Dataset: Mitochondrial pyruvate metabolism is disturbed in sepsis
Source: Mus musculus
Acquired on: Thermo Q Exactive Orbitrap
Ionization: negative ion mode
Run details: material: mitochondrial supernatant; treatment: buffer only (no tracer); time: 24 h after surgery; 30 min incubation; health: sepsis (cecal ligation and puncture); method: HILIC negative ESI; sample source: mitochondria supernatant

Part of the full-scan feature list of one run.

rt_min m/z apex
27.45 328.247 1.1e6
27.45 361.247 3.9e5
27.45 481.347 3.0e5
27.47 377.243 3.8e5
27.47 200.092 3.5e5
27.47 229.144 3.1e5
27.48 329.206 1.4e6
27.48 313.248 1.2e6
27.49 316.167 9.0e5
27.49 429.324 8.4e5
27.49 401.264 4.2e5
27.50 287.221 6.9e5
27.50 283.190 5.0e5
27.50 248.165 4.4e5
27.51 254.212 1.8e6
27.51 197.118 6.4e5
27.51 331.237 6.4e5
27.51 507.344 4.5e5
27.51 389.256 4.1e5
27.51 426.296 3.1e5
27.53 453.369 7.5e6
27.54 393.347 7.9e6
27.54 206.155 5.6e5
27.54 455.311 5.1e5
27.54 134.025 3.5e5
27.55 250.144 4.2e6
27.55 451.280 6.9e5
27.55 536.406 4.9e5
27.55 298.220 3.0e5
27.56 332.269 9.0e5
27.56 463.280 3.1e5
27.57 381.274 7.0e6
27.57 423.321 3.5e5
27.57 495.307 3.4e5
27.57 454.372 2.2e6
27.57 266.139 3.1e5
27.58 309.253 5.2e6
27.58 193.123 2.1e6
27.58 348.216 1.9e6
27.58 365.279 1.2e6
27.58 397.269 9.9e5
27.58 265.180 4.2e5
27.58 295.209 3.5e5
27.58 124.040 3.4e5
27.59 345.229 2.7e6
27.60 372.248 4.4e5
27.60 243.196 4.2e5
27.60 302.196 3.2e5
27.60 293.222 3.1e5
27.60 407.254 3.0e5
27.60 469.364 3.0e5
27.63 321.253 7.8e5
27.64 437.337 1.4e6
27.64 352.266 4.5e5
27.65 316.247 1.3e6
27.65 362.243 4.6e5
27.66 294.206 1.8e6
27.66 366.282 2.9e5
27.67 438.341 4.1e5
27.67 253.180 3.7e5
27.67 593.473 3.1e5
27.67 86.061 3.1e5
27.68 422.293 5.1e5
27.68 98.025 3.1e5
27.68 102.932 3.0e5
27.69 364.208 1.2e6
27.69 421.269 6.9e5
27.69 636.568 3.9e5
27.69 332.185 3.6e5
27.69 130.087 3.3e5
27.70 394.258 2.0e6
27.70 226.181 8.0e5
27.70 592.469 7.2e5
27.70 565.422 5.4e5
27.70 277.191 4.0e5
27.70 579.511 3.7e5
27.71 312.216 9.5e6
27.71 357.310 6.5e5
27.71 436.309 3.7e5
27.71 145.014 3.5e5
27.71 213.168 3.1e5
27.72 338.232 4.7e6
27.74 356.261 4.6e5
27.75 256.166 3.6e5
27.75 326.294 3.0e5
27.76 395.262 4.9e5
27.76 248.201 4.2e5
27.76 401.301 3.6e5
27.77 172.134 1.5e6
27.78 482.396 4.9e5
27.78 345.237 3.7e5
27.78 310.212 3.7e5
27.79 307.201 4.4e5
27.79 481.347 3.1e5
27.80 252.196 2.9e6
27.80 192.139 2.0e6
27.80 272.222 1.3e6
27.80 345.274 3.4e5
27.81 256.227 9.8e5
27.81 294.217 7.1e5
27.82 532.375 5.7e5
27.82 369.246 3.0e5
27.83 337.248 1.7e6
27.83 386.326 3.0e5
27.84 451.353 3.9e5
27.85 409.342 7.2e6
27.85 208.097 4.8e5
27.85 461.301 3.5e5
27.85 493.327 3.2e5
27.86 288.217 6.6e5
27.86 408.238 4.6e5
27.86 367.295 3.6e5
27.86 241.191 3.0e5
27.88 98.061 3.2e5
27.89 437.301 9.4e5
27.89 366.263 4.7e5
27.89 445.199 4.5e5
27.90 103.040 7.4e6
27.90 302.232 9.1e5
27.90 295.238 8.6e5
27.90 336.216 6.9e5
27.90 395.363 6.3e5
27.90 274.144 4.7e5
27.90 211.181 4.7e5
27.90 438.333 3.3e5
27.90 255.171 3.1e5
27.90 449.264 3.0e5
27.91 294.242 1.4e6
27.91 125.097 9.1e5
27.92 498.354 1.3e6
27.92 455.384 4.3e5
27.92 324.253 3.5e5
27.93 400.319 2.9e5
27.94 375.276 5.5e6
27.94 377.274 1.8e6
27.94 405.238 3.5e5
27.94 196.170 3.3e5
27.95 499.357 3.3e5
27.96 171.139 4.0e6
27.96 315.170 3.6e5
27.96 482.331 3.2e5
27.96 97.029 2.9e5
27.97 308.222 2.4e6
27.97 401.279 4.9e5
27.97 277.143 4.1e5
27.99 343.258 3.8e6
27.99 376.280 1.1e6
27.99 244.191 3.7e5
28.00 427.353 4.2e5
28.01 323.232 2.9e6
28.01 283.238 2.6e6
28.01 213.197 9.0e5
28.01 99.009 8.7e5
28.01 401.328 8.5e5
28.01 378.277 3.7e5
28.02 229.180 3.4e5
28.02 356.278 3.0e5
28.03 396.274 1.6e6
28.03 335.269 9.5e5
28.03 321.224 3.8e5
28.03 481.327 1.1e6
28.03 379.258 6.6e5
28.03 324.235 5.6e5
28.03 384.257 3.5e5
28.03 209.165 3.3e5
28.04 353.279 1.8e6
28.04 383.326 6.7e5
28.04 428.312 6.3e5
28.04 389.256 4.3e5
28.04 413.337 3.9e5
28.05 357.237 3.4e6
28.05 359.253 1.2e6
28.05 479.312 1.2e6
28.05 382.258 8.0e5
28.05 344.261 7.0e5
28.05 281.141 3.7e5
28.05 449.264 3.0e5
28.06 263.212 1.5e6
28.06 285.206 1.3e6
28.06 385.232 5.7e5
28.06 313.237 4.7e5
28.06 369.310 4.7e5
28.06 407.254 3.7e5
28.06 469.364 3.6e5
28.07 413.300 2.3e6
28.07 320.221 1.8e6
28.07 354.282 4.8e5
28.07 336.193 3.6e5
28.07 326.215 3.2e5
28.07 461.301 3.2e5
28.07 566.454 2.9e5
28.08 339.299 3.4e6
28.08 309.206 1.5e6
28.08 249.149 1.4e6
28.08 360.237 1.3e6
28.08 262.180 1.2e6
28.08 412.317 5.1e5
28.08 483.307 4.8e5
28.09 341.242 6.9e6
28.09 260.164 4.2e5
28.09 391.258 3.4e5
28.09 357.310 3.3e5
28.09 223.145 3.1e5
28.09 212.080 3.0e5
28.09 117.925 2.9e5
28.10 246.113 9.4e5
28.10 317.198 8.0e5
28.10 383.290 6.1e5
28.11 281.222 8.9e6
28.12 342.246 1.4e6
28.12 325.211 1.4e6
28.12 335.209 4.7e5
28.12 315.263 4.5e5
28.13 384.237 9.6e5
28.13 320.179 9.4e5
28.13 300.236 7.9e5
28.13 140.080 2.9e5
28.14 313.248 3.0e5
28.16 509.359 1.0e6
28.18 328.247 2.6e6
28.18 456.307 5.6e5
28.18 130.087 3.2e5
28.19 299.232 4.9e6
28.19 330.227 3.3e6
28.19 268.227 9.0e5
28.19 400.269 5.1e5
28.19 369.246 4.1e5
28.19 315.227 3.9e5
28.19 329.214 3.8e5
28.19 159.066 3.1e5
28.19 282.214 3.1e5
28.20 139.076 3.1e6
28.20 126.092 6.8e5
28.20 321.201 6.4e5
28.20 319.186 4.4e5
28.20 265.180 3.0e5
28.21 409.306 8.3e6
28.21 316.211 4.6e5
28.21 86.061 3.2e5
28.22 414.369 6.3e5
28.22 405.259 4.4e5
28.23 428.284 6.2e5
28.23 396.293 5.5e5
28.24 437.337 3.8e5
28.25 285.225 7.6e6
28.25 323.195 5.4e5
28.25 328.222 4.5e5
28.25 510.464 3.1e5
28.26 320.198 4.0e6
28.26 318.182 2.7e6
28.26 252.160 2.3e6
28.26 310.237 2.1e6
28.26 427.280 2.1e6
28.26 368.242 1.9e6
28.26 322.195 1.3e6
28.26 511.375 9.0e5
28.26 386.253 7.1e5
28.26 331.230 6.3e5
28.26 388.268 3.0e5
28.26 422.301 4.6e5
28.26 256.191 3.7e5
28.26 263.164 3.3e5
28.27 258.196 3.9e5
28.27 344.233 3.4e5
28.28 279.206 1.9e6
28.28 372.274 3.3e5
28.28 441.332 3.0e5
28.29 491.312 3.1e5
28.30 318.206 4.1e5
28.30 403.235 3.2e5
28.31 469.328 9.5e5
28.31 227.212 3.3e5
28.31 310.165 3.1e5
28.32 257.211 4.7e5
28.33 287.233 3.4e5
28.33 314.076 3.3e5
28.34 313.077 1.7e6
28.34 463.316 1.4e6
28.34 425.264 3.8e5
28.35 296.222 9.0e5
28.36 361.269 5.9e5
28.37 371.253 3.8e6
28.37 264.196 2.4e6
28.37 183.139 1.1e6
28.37 419.103 8.3e5
28.37 464.320 4.3e5
28.38 251.152 6.9e5
28.39 484.411 6.3e5
28.39 359.082 5.8e5
28.39 277.143 3.3e5
28.40 371.326 4.6e6
28.40 169.017 1.9e6
28.41 94.981 5.6e5
28.42 372.257 7.3e5
28.43 358.258 3.5e6
28.43 425.300 2.9e6
28.43 72.993 4.1e5
28.44 123.081 4.2e5
28.45 407.290 1.5e6
28.45 372.329 1.0e6
28.45 284.149 3.2e5
28.45 374.264 3.1e5
28.46 351.263 1.0e7
28.46 185.154 2.4e6
28.46 314.232 8.5e5
28.46 426.304 7.3e5
28.47 254.212 3.6e5
28.47 401.256 3.5e5
28.47 441.369 3.3e5
28.48 387.240 5.9e5
28.48 326.240 3.3e5
28.49 272.222 5.2e5
28.49 452.384 3.6e5
28.49 428.312 3.3e5
28.49 288.217 3.0e5
28.49 128.108 1.8e6
28.49 392.363 5.5e5
28.49 354.282 3.0e5
28.53 393.274 1.8e6
28.53 355.294 6.8e5
28.54 465.296 4.6e5
28.54 313.220 3.6e5
28.54 381.238 3.5e5
28.55 451.317 7.5e5
28.56 302.232 1.2e6
28.56 326.242 4.6e5
28.56 479.385 3.6e5
28.57 423.285 1.1e6
28.57 349.284 6.7e5
28.57 533.432 4.6e5
28.57 362.195 4.2e5
28.57 303.191 3.7e5
28.57 441.405 2.9e5
28.58 363.263 1.3e6
28.58 453.296 6.3e5
28.58 405.274 4.4e5
28.58 212.080 3.0e5
28.60 233.154 4.1e6
28.60 346.200 2.7e6
28.60 302.188 1.5e6
28.60 279.195 8.8e5
28.60 309.253 8.3e5
28.60 304.185 4.7e5
28.60 399.240 3.9e5
28.60 505.327 3.6e5
28.60 424.288 3.3e5
28.61 411.285 2.2e6
28.61 467.312 5.6e5
28.61 435.322 4.4e5
28.61 818.588 3.7e5
28.62 477.333 1.8e6
28.63 311.221 9.4e5
28.64 417.311 5.0e5
28.64 352.211 4.9e5
28.64 200.092 3.2e5
28.66 322.237 9.6e5
28.66 401.301 6.2e5
28.66 495.307 3.7e5
28.67 350.231 1.9e6
28.67 96.960 4.8e5
28.67 493.364 4.6e5
28.67 453.288 4.3e5
28.67 212.080 3.3e5
28.67 378.263 2.9e5
28.68 96.960 7.2e5
28.68 368.152 4.3e5
28.69 429.296 1.6e6
28.69 269.211 1.3e6
28.69 266.147 9.5e5
28.69 347.149 5.8e5
28.69 355.266 4.0e5
28.69 212.070 3.4e5
28.69 328.190 3.3e5
28.69 278.211 3.1e5
28.70 423.321 1.0e6
28.70 267.151 9.3e5
28.70 265.154 7.6e5
28.70 265.153 5.6e5
28.70 478.336 5.3e5
28.71 265.139 7.5e5
28.71 338.268 6.6e5
28.71 368.326 5.1e5
28.71 142.051 4.7e5
28.71 145.014 3.2e5
28.71 163.061 3.2e5
28.71 226.108 3.1e5
28.71 389.256 3.1e5
28.71 138.020 3.0e5
28.71 354.263 1.8e6
28.71 398.290 1.1e6
28.71 384.274 1.1e6
28.71 295.238 7.0e5
28.71 298.237 4.4e5
28.71 351.235 4.1e5
28.71 335.209 4.0e5
28.71 405.251 3.4e5
28.71 250.180 3.4e5
28.71 495.354 3.2e5
28.71 214.081 3.0e5
28.72 299.232 2.9e6
